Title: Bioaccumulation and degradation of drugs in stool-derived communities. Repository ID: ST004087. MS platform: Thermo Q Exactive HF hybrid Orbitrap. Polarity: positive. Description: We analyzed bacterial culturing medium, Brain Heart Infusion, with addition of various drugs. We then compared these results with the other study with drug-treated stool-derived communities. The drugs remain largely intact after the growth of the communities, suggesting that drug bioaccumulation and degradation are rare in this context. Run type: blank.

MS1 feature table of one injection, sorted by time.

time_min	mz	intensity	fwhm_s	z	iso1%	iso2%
0.70	171.993	1.4e5	19	-	-	-
0.70	241.002	1.2e5	5	-	-	-
0.70	144.066	7.6e4	6	-	-	-
0.70	348.202	6.1e4	2	-	-	-
0.71	214.147	1.1e5	13	-	-	-
0.71	187.981	1.1e5	3	-	-	-
0.71	203.139	1.0e5	3	-	-	-
0.71	276.897	8.6e4	3	-	-	-
0.71	170.096	6.7e4	2	-	-	-
0.71	116.972	5.8e4	4	-	-	-
0.72	183.984	2.4e5	3	-	-	-
0.72	300.921	2.1e5	15	-	-	-
0.72	214.102	1.8e5	2	-	-	-
0.72	190.978	1.7e5	6	-	-	-
0.72	158.972	1.5e5	17	-	-	-
0.72	181.163	1.5e5	70	-	-	-
0.72	331.077	1.4e5	8	-	-	-
0.72	201.976	1.3e5	5	-	-	-
0.72	242.022	1.2e5	18	-	-	-
0.72	95.049	1.2e5	13	-	-	-
0.72	185.115	9.2e4	6	-	-	-
0.72	134.118	8.9e4	6	-	-	-
0.72	239.149	7.7e4	2	-	-	-
0.72	107.071	7.8e5	52	-	-	-
0.72	214.078	1.5e5	4	-	-	-
0.72	111.522	1.2e5	6	-	-	-
0.72	182.970	1.1e5	4	-	-	-
0.72	154.123	9.3e4	3	-	-	-
0.72	235.154	8.1e4	3	-	-	-
0.72	301.913	6.7e4	2	-	-	-
0.73	331.915	3.0e5	2	-	-	-
0.73	174.128	9.8e4	3	-	-	-
0.73	208.191	8.8e4	9	-	-	-
0.73	415.211	7.6e4	5	-	-	-
0.73	216.138	6.4e4	5	-	-	-
0.74	234.097	1.9e5	4	-	-	-
0.74	131.082	1.1e5	3	-	-	-
0.74	123.094	8.3e4	2	-	-	-
0.74	140.107	8.3e4	8	-	-	-
0.74	204.992	8.0e4	5	-	-	-
0.74	311.185	7.1e4	3	-	-	-
0.74	201.999	1.4e5	8	-	-	-
0.74	103.051	1.2e5	3	-	-	-
0.74	182.294	8.6e4	5	-	-	-
0.74	334.223	8.3e4	5	-	-	-
0.74	186.185	8.1e4	5	-	-	-
0.74	87.056	6.5e4	8	-	-	-
0.74	350.217	6.5e4	6	-	-	-
0.75	429.405	1.9e5	8	-	-	-
0.75	396.293	1.1e5	3	-	-	-
0.75	141.102	1.0e5	8	-	-	-
0.75	137.999	9.9e4	4	-	-	-
0.75	352.233	9.6e4	3	-	-	-
0.75	141.139	7.2e4	6	-	-	-
0.75	288.181	7.1e4	6	-	-	-
0.76	183.985	2.7e5	5	-	-	-
0.76	385.351	1.5e5	9	-	-	-
0.76	415.945	1.2e5	8	-	-	-
0.76	189.123	1.1e5	12	-	-	-
0.76	156.991	1.1e5	10	-	-	-
0.76	320.207	1.0e5	5	-	-	-
0.76	117.074	9.7e4	15	-	-	-
0.76	167.107	9.5e4	6	-	-	-
0.76	167.082	9.0e4	5	-	-	-
0.76	214.070	7.6e4	7	-	-	-
0.77	502.882	3.1e5	7	-	-	-
0.77	331.002	1.1e5	3	-	-	-
0.77	117.066	8.5e4	5	-	-	-
0.77	268.104	7.9e4	3	-	-	-
0.77	269.022	2.8e5	2	-	-	-
0.77	504.881	1.4e5	7	-	-	-
0.77	169.086	1.1e5	8	-	-	-
0.77	290.269	9.5e4	4	-	-	-
0.77	294.191	8.4e4	3	-	-	-
0.77	87.092	6.3e4	4	-	-	-
0.78	227.996	3.3e5	2	-	-	-
0.78	307.004	3.1e5	8	-	-	-
0.78	319.074	2.4e5	6	-	-	-
0.78	429.969	1.3e5	6	-	-	-
0.78	160.969	1.1e5	11	-	-	-
0.78	325.040	6.6e4	4	-	-	-
0.79	384.947	2.3e5	7	-	-	-
0.79	336.311	1.1e5	57	-	-	-
0.79	90.092	9.8e4	14	-	-	-
0.79	332.207	9.4e4	2	-	-	-
0.79	171.138	8.5e4	4	-	-	-
0.79	316.321	7.6e4	4	-	-	-
0.79	294.207	6.7e4	3	-	-	-
0.79	602.807	6.2e4	3	-	-	-
0.79	426.976	3.2e5	7	-	-	-
0.79	183.001	1.8e5	11	-	-	-
0.79	214.033	1.2e5	9	-	-	-
0.79	212.118	1.1e5	15	-	-	-
0.79	200.192	7.3e4	5	-	-	-
0.79	132.074	7.0e4	17	-	-	-
0.79	258.110	6.9e4	5	-	-	-
0.79	99.081	6.6e4	6	-	-	-
0.80	236.053	1.0e6	6	1	12	12
0.80	130.159	5.2e5	10	-	-	-
0.80	299.049	2.1e5	7	-	-	-
0.80	348.030	1.5e5	8	-	-	-
0.80	640.966	1.3e5	4	-	-	-
0.80	85.085	9.2e4	20	-	-	-
0.80	102.109	7.8e4	21	-	-	-
0.80	101.108	7.2e4	3	-	-	-
0.80	664.457	6.6e4	4	-	-	-
0.81	298.053	7.1e5	6	-	-	-
0.81	285.022	6.6e5	6	-	-	-
0.81	326.048	4.8e5	6	-	-	-
0.81	661.115	4.5e5	2	1	50	-
0.81	523.031	3.5e5	5	1	38	-
0.81	339.080	3.0e5	5	-	-	-
0.81	277.080	2.7e5	5	-	-	-
0.81	464.133	2.4e5	3	-	-	-
0.81	423.978	2.3e5	7	-	-	-
0.81	449.068	2.2e5	2	-	-	-
0.81	260.126	1.9e5	5	-	-	-
0.81	421.111	1.9e5	3	-	-	-
0.81	316.020	1.4e5	5	-	-	-
0.81	172.153	1.1e5	30	-	-	-
0.81	702.141	9.8e4	2	-	-	-
0.82	450.066	4.6e5	3	2	51	-
0.82	445.088	3.2e5	4	-	-	-
0.82	564.057	2.0e5	5	-	-	-
0.82	278.048	2.0e5	7	-	-	-
0.82	402.957	2.0e5	8	-	-	-
0.82	250.129	1.9e5	7	-	-	-
0.82	325.065	1.7e5	6	-	-	-
0.82	77.039	1.6e5	20	-	-	-
0.82	424.978	1.2e5	6	-	-	-
0.82	422.099	1.2e5	4	-	-	-
0.82	99.044	1.1e5	5	-	-	-
0.82	184.091	1.1e5	2	-	-	-
0.82	279.046	1.0e5	5	-	-	-
0.82	320.063	1.0e5	5	-	-	-
0.82	195.027	8.9e4	4	-	-	-
0.82	203.139	7.4e4	11	-	-	-
0.82	159.121	6.9e4	5	-	-	-
0.82	124.076	3.4e5	9	-	-	-
0.82	340.075	2.7e5	6	-	-	-
0.82	99.014	2.5e5	4	-	-	-
0.82	329.175	1.7e5	2	-	-	-
0.82	541.041	1.2e5	4	-	-	-
0.82	279.080	1.2e5	5	-	-	-
0.82	668.962	9.7e4	5	-	-	-
0.82	215.139	8.5e4	6	-	-	-
0.82	88.040	8.1e4	4	-	-	-
0.82	197.168	7.9e4	30	-	-	-
0.83	427.974	3.6e5	7	-	-	-
0.83	274.274	3.1e5	8	-	-	-
0.83	288.290	2.5e5	3	-	-	-
0.83	385.074	1.7e5	4	-	-	-
0.83	133.061	1.3e5	22	-	-	-
0.83	286.025	1.0e5	5	-	-	-
0.83	211.133	1.0e5	6	-	-	-
0.83	122.121	9.8e4	2	-	-	-
0.83	224.996	9.5e4	6	-	-	-
0.83	154.123	9.2e4	3	-	-	-
0.83	99.092	7.2e4	10	-	-	-
0.83	152.071	7.1e4	3	-	-	-
0.83	87.092	6.8e4	5	-	-	-
0.84	242.011	3.9e5	10	-	-	-
0.84	214.078	1.4e5	2	-	-	-
0.84	129.102	1.2e5	2	-	-	-
0.84	610.625	1.1e5	3	-	-	-
0.84	214.148	1.0e5	33	-	-	-
0.84	141.139	9.4e4	3	-	-	-
0.84	218.211	8.6e4	12	-	-	-
0.84	143.963	8.5e4	7	-	-	-
0.84	140.991	8.3e4	4	-	-	-
0.84	230.248	7.8e4	6	-	-	-
0.84	170.097	7.4e4	3	-	-	-
0.84	82.066	7.1e4	11	-	-	-
0.84	352.233	7.0e4	3	-	-	-
0.84	216.095	1.3e5	15	-	-	-
0.84	452.934	1.2e5	8	-	-	-
0.84	145.979	9.4e4	7	-	-	-
0.84	114.128	6.6e4	4	-	-	-
0.84	332.207	6.4e4	2	-	-	-
0.85	219.174	2.1e5	9	-	-	-
0.85	117.147	1.6e5	22	-	-	-
0.85	582.593	1.0e5	59	-	-	-
0.85	709.515	1.0e5	11	-	-	-
0.85	396.293	1.0e5	4	-	-	-
0.85	153.011	1.0e5	14	-	-	-
0.85	163.098	9.7e4	3	-	-	-
0.85	179.064	9.6e4	58	-	-	-
0.85	313.202	7.6e4	3	-	-	-
0.86	182.976	3.9e5	27	-	-	-
0.86	178.123	1.9e5	5	-	-	-
0.86	69.070	9.5e4	26	-	-	-
0.86	364.798	9.4e4	12	-	-	-
0.86	159.157	7.2e4	2	-	-	-
0.86	68.994	6.4e4	12	-	-	-
0.86	152.107	1.1e5	14	-	-	-
0.86	219.158	7.2e4	5	-	-	-
0.86	357.877	5.6e4	4	-	-	-
0.86	82.228	5.3e4	9	-	-	-
0.87	180.102	1.7e5	4	-	-	-
0.87	183.984	1.4e5	4	-	-	-
